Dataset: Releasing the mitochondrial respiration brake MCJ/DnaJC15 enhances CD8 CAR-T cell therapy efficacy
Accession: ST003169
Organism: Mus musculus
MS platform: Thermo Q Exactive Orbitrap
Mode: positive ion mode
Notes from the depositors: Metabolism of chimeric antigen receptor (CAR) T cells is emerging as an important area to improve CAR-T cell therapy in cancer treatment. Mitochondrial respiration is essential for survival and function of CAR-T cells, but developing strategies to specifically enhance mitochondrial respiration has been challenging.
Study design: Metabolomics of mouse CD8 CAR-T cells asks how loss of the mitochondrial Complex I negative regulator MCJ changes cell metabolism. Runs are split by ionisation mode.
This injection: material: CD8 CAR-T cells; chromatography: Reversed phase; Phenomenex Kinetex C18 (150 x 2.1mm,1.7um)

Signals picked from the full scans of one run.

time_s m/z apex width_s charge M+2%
33 536.863 5.5e4 1 - -
33 340.277 4.6e4 1 - -
33 327.254 3.7e4 2 - -
33 357.281 1.8e5 2 - -
33 74.032 5.4e4 3 - -
33 179.990 5.3e5 2 - -
33 330.984 1.9e5 1 - -
33 257.928 9.3e4 1 - -
33 300.938 3.3e5 1 - -
33 225.996 2.6e5 2 - -
33 176.007 2.0e5 1 - -
33 251.914 1.9e5 1 - -
34 272.943 3.0e5 1 - -
34 201.990 8.2e5 4 - -
34 211.466 7.8e5 1 - -
34 144.036 7.2e5 2 - -
34 72.986 4.4e5 2 - -
34 412.435 6.9e5 2 - -
34 301.930 5.4e5 2 - -
34 389.904 4.9e5 1 - -
35 287.932 1.0e6 4 - -
35 509.886 7.8e5 2 - -
35 197.499 6.3e5 4 - -
35 414.924 4.6e5 1 - -
35 323.967 9.6e5 3 - -
35 423.435 8.8e5 4 - -
35 190.482 8.5e5 5 - -
35 365.451 6.8e5 3 - -
35 222.954 6.3e5 2 - -
35 359.443 6.2e5 2 - -
35 212.990 5.7e5 2 - -
35 222.967 4.5e5 2 - -
35 336.940 4.4e5 2 - -
35 392.962 1.1e6 4 - -
35 257.943 1.1e6 4 - -
35 305.956 1.1e6 4 - -
35 331.919 1.0e6 4 - -
35 329.430 9.9e5 4 - -
35 472.886 9.9e5 4 - -
35 275.953 9.9e5 4 - -
35 487.923 9.7e5 4 - -
35 385.939 8.9e5 3 - -
35 497.907 8.2e5 5 - -
35 330.950 6.8e5 4 - -
35 282.971 6.5e5 4 - -
35 585.881 5.8e5 1 - -
35 633.881 5.5e5 1 - -
35 389.433 5.3e5 3 - -
36 220.973 9.6e5 4 - -
36 499.902 9.3e5 2 - -
36 291.640 8.5e5 2 - -
36 398.438 8.4e5 4 - -
36 403.949 7.9e5 3 - -
36 407.588 7.6e5 3 - -
36 150.023 7.5e5 4 - -
36 261.956 7.4e5 3 - -
36 211.937 7.2e5 4 - -
36 134.039 7.2e5 4 - -
36 322.914 6.5e5 4 - -
36 130.992 5.8e5 2 - -
36 72.987 5.6e5 2 - -
36 247.958 5.6e5 4 - -
36 472.415 5.6e5 2 - -
36 265.461 5.1e5 2 - -
36 531.910 5.1e5 3 - -
36 467.894 1.1e6 3 - -
36 448.928 1.0e6 4 - -
36 513.899 9.9e5 3 - -
36 467.423 9.7e5 2 - -
36 470.910 9.6e5 2 - -
36 421.417 9.4e5 4 - -
36 444.420 9.1e5 3 - -
36 381.938 8.8e5 2 - -
36 285.443 8.2e5 4 - -
36 495.888 8.0e5 3 - -
36 405.927 7.9e5 4 - -
36 624.900 7.8e5 4 - -
36 419.893 7.8e5 2 - -
36 298.969 7.1e5 4 - -
36 361.940 5.8e5 3 - -
36 420.933 5.3e5 3 - -
36 490.896 1.1e6 3 - -
36 432.912 1.0e6 4 - -
36 352.903 1.0e6 4 - -
36 340.955 9.7e5 3 - -
36 384.441 9.6e5 3 - -
36 367.953 9.6e5 2 - -
36 518.892 9.3e5 3 - -
36 580.889 8.6e5 3 - -
36 610.878 8.5e5 3 - -
36 656.884 8.3e5 3 - -
36 208.506 7.9e5 4 - -
36 344.938 7.7e5 4 - -
36 557.886 7.5e5 4 - -
36 289.456 7.3e5 1 - -
36 301.459 7.2e5 4 - -
36 589.894 7.0e5 2 - -
36 386.435 6.9e5 3 - -
36 365.922 6.6e5 3 - -
36 486.883 6.3e5 3 - -
36 409.932 6.3e5 2 - -
36 436.926 6.2e5 3 - -
36 410.417 6.1e5 3 - -
36 308.917 6.0e5 4 - -
36 472.909 6.0e5 2 - -
36 183.000 5.7e5 3 - -
36 442.916 5.3e5 4 - -
36 455.576 4.3e5 2 - -
36 299.912 1.1e6 4 - -
36 469.912 1.1e6 4 - -
36 271.476 1.1e6 4 - -
36 345.917 1.1e6 3 - -
36 442.896 1.1e6 3 - -
36 426.904 1.0e6 3 - -
36 435.909 1.0e6 4 - -
36 131.005 9.8e5 4 - -
36 174.034 9.7e5 4 - -
36 134.003 9.6e5 4 - -
36 476.923 9.4e5 2 - -
36 280.451 9.3e5 3 - -
36 292.925 9.1e5 4 - -
36 308.947 9.1e5 3 - -
36 428.428 9.0e5 4 - -
36 216.045 8.9e5 4 - -
36 502.899 8.9e5 3 - -
36 624.876 8.8e5 3 - -
36 419.423 8.6e5 4 - -
36 501.920 8.6e5 4 - -
36 149.002 8.2e5 4 - -
36 387.595 8.0e5 3 - -
36 331.950 7.7e5 4 - -
36 492.915 7.5e5 2 - -
36 529.915 7.3e5 3 - -
36 241.486 7.2e5 4 - -
36 555.892 7.2e5 3 - -
36 453.425 7.0e5 1 - -
36 232.977 6.4e5 3 - -
36 461.579 6.3e5 3 - -
36 418.915 5.6e5 3 - -
36 326.958 5.5e5 3 - -
36 297.439 5.4e5 2 - -
36 119.040 5.3e5 3 - -
36 463.410 5.2e5 3 - -
36 453.919 5.2e5 4 - -
36 439.923 5.0e5 2 - -
36 441.917 4.5e5 4 - -
36 321.935 4.4e5 2 - -
37 361.909 1.1e6 2 - -
37 391.922 1.0e6 2 - -
37 232.481 1.0e6 4 - -
37 202.029 1.0e6 4 - -
37 366.925 9.9e5 3 - -
37 458.888 9.0e5 3 - -
37 271.972 8.9e5 2 - -
37 348.438 8.7e5 3 - -
37 319.953 8.0e5 4 - -
37 525.878 7.9e5 2 - -
37 165.034 7.9e5 3 - -
37 241.456 7.8e5 2 - -
37 317.953 7.4e5 4 - -
37 552.894 6.8e5 2 - -
37 218.484 6.1e5 2 - -
37 362.436 6.0e5 2 - -
37 236.464 5.4e5 4 - -
37 259.968 5.3e5 4 - -
37 177.009 1.1e6 4 - -
37 206.474 1.1e6 4 - -
37 336.440 1.1e6 3 - -
37 285.969 1.0e6 2 - -
37 264.960 1.0e6 3 - -
37 188.050 1.0e6 4 - -
37 372.933 1.0e6 4 - -
37 451.901 1.0e6 4 - -
37 141.516 9.8e5 2 - -
37 113.005 9.4e5 3 - -
37 166.971 9.0e5 3 - -
37 281.003 7.2e5 3 - -
37 234.940 7.2e5 4 - -
37 138.034 6.9e5 4 - -
37 374.951 6.4e5 4 - -
37 478.917 6.2e5 3 - -
37 204.973 1.1e6 2 - -
37 121.008 1.1e6 4 - -
37 342.943 1.1e6 2 - -
37 458.417 1.0e6 3 - -
37 317.922 9.5e5 2 - -
37 83.536 9.3e5 1 - -
37 186.958 9.0e5 1 - -
37 285.473 8.7e5 4 - -
37 248.960 8.6e5 1 - -
37 221.995 8.6e5 4 - -
37 189.034 8.2e5 4 - -
37 378.418 7.8e5 1 - -
37 290.444 7.1e5 1 - -
37 327.455 7.1e5 2 - -
37 409.899 7.1e5 2 - -
37 619.884 5.7e5 3 - -
37 311.428 4.8e5 1 - -
37 468.892 1.1e6 1 - -
37 274.462 1.1e6 4 - -
37 247.943 1.0e6 5 - -
37 301.952 1.0e6 1 - -
37 110.020 1.0e6 1 - -
37 214.953 9.8e5 1 - -
37 594.887 9.3e5 3 - -
37 257.965 8.9e5 1 - -
37 291.983 8.6e5 4 - -
37 390.901 8.4e5 1 - -
37 347.942 8.0e5 4 - -
37 215.993 7.8e5 2 - -
37 232.460 7.7e5 1 - -
37 260.464 7.5e5 4 - -
38 246.457 9.3e5 1 - -
38 156.077 4.6e5 1 - -
38 496.906 6.7e5 1 - -
38 198.957 5.8e5 1 - -
38 170.962 3.2e5 1 - -
39 446.888 1.1e6 1 - -
39 322.907 5.7e5 1 - -
39 582.863 4.8e5 1 - -
39 594.859 4.4e5 1 - -
39 106.951 4.3e5 1 - -
39 254.920 3.9e5 1 - -
39 140.972 3.3e5 1 - -
39 324.904 2.7e5 1 - -
39 189.160 2.3e5 2 - -
39 750.794 1.1e6 1 - -
39 378.900 1.1e6 1 - -
39 436.859 9.5e5 1 - -
39 368.871 9.0e5 1 - -
39 828.810 9.0e5 1 - -
39 310.913 8.7e5 1 - -
39 286.907 6.7e5 1 - -
39 694.832 6.6e5 1 - -
39 504.847 6.4e5 1 - -
39 514.875 6.2e5 1 - -
39 572.834 5.9e5 1 - -
39 300.905 5.7e5 1 - -
39 708.809 4.2e5 1 - -
39 436.880 3.5e5 1 - -
39 322.887 3.4e5 1 - -
39 368.892 2.6e5 1 - -
39 180.904 2.3e5 2 - -
39 150.932 2.3e5 1 - -
39 287.070 2.3e5 1 - -
39 135.003 1.8e5 1 - -
39 274.881 1.1e6 1 - -
39 477.004 9.8e5 1 - -
39 536.803 9.1e5 1 - -
39 468.815 8.8e5 1 - -
39 544.991 8.4e5 1 - -
39 555.020 8.4e5 1 - -
39 604.790 8.1e5 1 - -
39 470.812 8.1e5 1 - -
39 234.894 8.0e5 1 - -
39 606.787 7.8e5 1 - -
39 538.799 7.4e5 1 - -
39 674.775 6.9e5 1 - -
39 276.878 6.7e5 1 - -
39 232.917 5.9e5 1 - -
39 612.979 5.9e5 1 - -
39 148.935 5.8e5 2 - -
39 426.830 4.6e5 1 - -
39 428.827 3.4e5 1 - -
39 358.843 3.2e5 1 - -
39 414.850 3.1e5 1 - -
39 254.899 2.9e5 1 - -
39 290.876 2.4e5 1 - -
39 179.090 2.3e5 1 - -
39 494.839 2.3e5 2 - -
39 360.840 2.3e5 1 - -
39 346.863 2.1e5 1 - -
39 441.189 1.6e5 1 - -
39 402.824 9.3e5 1 - -
39 400.827 9.2e5 1 - -
39 265.112 5.8e5 1 - -
39 411.013 5.3e5 1 - -
39 96.922 5.3e5 2 - -
39 206.055 4.6e5 1 - -
39 220.106 3.9e5 1 - -
39 185.990 2.4e5 2 - -
39 296.921 1.8e5 1 - -
39 389.055 1.6e5 1 - -
40 400.984 9.2e5 1 - -
40 571.954 8.6e5 1 1 -
40 264.853 7.5e5 1 - -
40 136.048 6.9e5 1 - -
40 266.850 6.3e5 1 - -
40 225.035 5.4e5 1 - -
40 543.151 5.2e5 1 - -
40 222.889 5.1e5 2 - -
40 178.009 4.8e5 2 - -
40 274.939 4.7e5 1 - -
40 593.936 4.6e5 2 - -
40 219.027 3.9e5 1 - -
40 281.075 3.9e5 2 - -
40 164.008 3.4e5 2 - -
40 643.913 3.3e5 1 - -
40 621.931 3.2e5 2 - -
40 214.006 3.1e5 1 - -
40 246.944 3.0e5 1 - -
40 177.025 2.7e5 2 - -
40 210.888 2.6e5 1 - -
40 601.110 2.2e5 1 - -
40 200.097 2.0e5 1 - -
40 263.064 1.8e5 1 - -
40 224.886 1.5e5 1 - -
40 316.987 1.3e5 1 - -
40 254.824 1.1e6 1 - -
40 148.004 9.8e5 2 - -
40 142.948 9.7e5 2 - -
40 377.005 9.0e5 1 - -
40 196.865 7.4e5 1 - -
40 521.169 6.7e5 1 - -
40 458.943 6.7e5 1 - -
40 379.002 6.4e5 1 - -
40 198.862 5.7e5 1 - -
40 138.907 5.6e5 1 - -
40 403.029 5.0e5 1 - -
40 192.024 4.7e5 2 - -
40 140.904 4.4e5 1 - -
40 359.052 4.3e5 2 - -
40 320.036 3.9e5 1 - -
40 599.949 3.7e5 2 - -
40 671.913 3.0e5 1 - -
40 280.847 2.6e5 1 - -
40 155.043 2.4e5 2 - -
40 460.988 2.3e5 1 - -
40 184.969 2.3e5 3 - -
40 151.048 2.2e5 1 - -
40 792.042 2.1e5 1 - -
40 152.032 1.9e5 1 - -
40 408.085 1.8e5 1 - -
40 430.067 1.6e5 1 - -
40 241.031 1.5e5 1 - -
40 65.272 8.4e4 1 - -
40 649.931 7.4e5 1 - -
40 179.990 6.8e5 3 - -
40 205.068 6.6e5 2 - -
40 478.194 6.1e5 1 - -
40 385.533 5.8e5 1 2 -
40 106.050 3.3e5 2 - -
40 589.920 3.1e5 1 - -
40 770.060 3.1e5 1 - -
40 256.069 3.0e5 1 - -
40 767.900 2.3e5 1 - -
40 129.102 2.1e5 1 - -
40 381.047 1.5e5 1 - -
40 157.097 1.4e5 1 - -
40 166.107 1.4e5 1 - -
40 88.039 1.2e5 2 - -
40 449.077 1.1e5 1 - -
40 322.998 1.1e5 1 - -
40 715.923 9.3e4 2 - -
40 302.939 7.8e4 1 - -
40 258.110 1.0e6 2 1 -
40 456.212 9.4e5 1 1 -
40 227.125 7.0e5 1 - -
40 199.997 6.4e5 2 - -
40 120.066 4.6e5 2 - -
40 201.087 4.0e5 2 - -
40 142.026 3.5e5 2 - -
40 106.086 3.5e5 2 - -
40 225.996 3.4e5 3 - -
40 296.003 2.9e5 2 - -
40 365.105 2.8e5 2 - -
40 234.952 2.7e5 2 - -
40 323.011 2.7e5 1 - -
40 330.984 2.6e5 5 - -
40 651.920 2.5e5 2 - -
40 280.984 2.3e5 2 - -
40 215.967 1.6e5 2 - -
40 235.980 1.6e5 2 - -
40 76.039 1.5e5 5 - -
40 540.966 1.5e5 2 - -
40 181.986 1.5e5 2 - -
40 375.037 1.4e5 1 - -
40 259.964 1.4e5 2 - -
40 769.890 1.0e5 1 - -
40 159.076 9.4e4 1 - -
40 267.952 9.1e4 2 - -
40 245.968 8.6e4 1 - -
40 199.000 8.0e4 2 - -
41 712.025 7.8e5 2 1 -
41 385.175 7.2e5 1 - -
41 214.051 4.7e5 2 - -
41 136.062 4.6e5 1 - -
41 301.017 3.8e5 2 - -
41 145.050 3.1e5 6 - -
41 301.474 3.0e5 14 - -
41 307.511 2.8e5 3 - -
41 102.055 2.5e5 3 - -
41 337.934 2.4e5 2 - -
41 427.095 2.3e5 2 - -
41 531.961 2.1e5 2 - -
41 258.967 1.8e5 2 - -
41 275.978 1.8e5 2 - -
41 386.159 1.6e5 1 - -
41 355.945 1.5e5 2 - -
41 176.103 1.5e5 1 - -
